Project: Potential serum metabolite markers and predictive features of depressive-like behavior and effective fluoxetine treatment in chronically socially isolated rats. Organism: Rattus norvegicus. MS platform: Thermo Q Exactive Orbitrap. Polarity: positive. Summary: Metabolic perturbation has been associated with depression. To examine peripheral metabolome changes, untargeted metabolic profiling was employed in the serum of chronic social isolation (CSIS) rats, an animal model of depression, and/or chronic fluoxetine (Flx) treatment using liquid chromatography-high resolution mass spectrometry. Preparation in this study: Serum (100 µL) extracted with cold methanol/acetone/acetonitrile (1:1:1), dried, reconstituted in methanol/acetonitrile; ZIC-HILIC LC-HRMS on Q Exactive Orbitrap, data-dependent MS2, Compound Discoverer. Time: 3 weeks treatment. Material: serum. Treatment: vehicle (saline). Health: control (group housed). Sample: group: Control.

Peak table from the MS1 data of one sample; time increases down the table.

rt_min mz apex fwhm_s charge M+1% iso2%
16.12 342.138 1.3e5 13 - - -
16.12 157.097 1.3e5 23 - - -
16.12 333.114 9.7e4 10 - - -
16.12 365.064 7.9e4 13 - - -
16.12 134.071 7.3e4 23 - - -
16.12 139.086 6.9e4 20 - - -
16.12 107.060 6.5e4 16 - - -
16.12 377.091 6.3e4 20 - - -
16.12 355.109 6.2e4 20 - - -
16.12 270.016 5.7e4 16 - - -
16.12 387.046 5.6e4 13 - - -
16.12 159.112 4.8e4 16 - - -
16.12 148.097 3.8e4 26 - - -
16.12 121.039 3.8e4 29 - - -
16.12 149.071 3.6e4 20 - - -
16.12 179.055 3.6e4 16 - - -
16.12 238.067 3.6e4 13 - - -
16.12 101.072 3.1e4 46 - - -
16.12 158.154 3.1e4 168 - - -
16.12 105.044 2.9e4 46 - - -
16.12 189.080 2.6e4 43 - - -
16.12 226.164 2.3e4 23 - - -
16.12 121.065 2.1e4 36 - - -
16.18 156.069 7.5e5 16 - - -
16.18 187.069 6.0e5 20 - - -
16.18 117.076 3.7e5 16 - - -
16.18 156.067 2.8e5 13 - - -
16.18 165.080 1.9e5 13 - - -
16.18 218.149 1.4e5 20 - - -
16.18 167.092 1.1e5 13 - - -
16.18 120.095 7.2e4 13 - - -
16.18 201.195 6.8e4 13 - - -
16.18 136.087 3.5e4 16 - - -
16.18 298.186 3.0e4 30 - - -
16.18 279.154 2.6e4 13 - - -
16.18 133.063 2.1e4 46 - - -
16.23 156.063 9.4e4 16 - - -
16.23 289.150 4.4e4 16 - - -
16.23 127.050 2.7e4 141 - - -
16.29 182.139 4.8e4 16 - - -
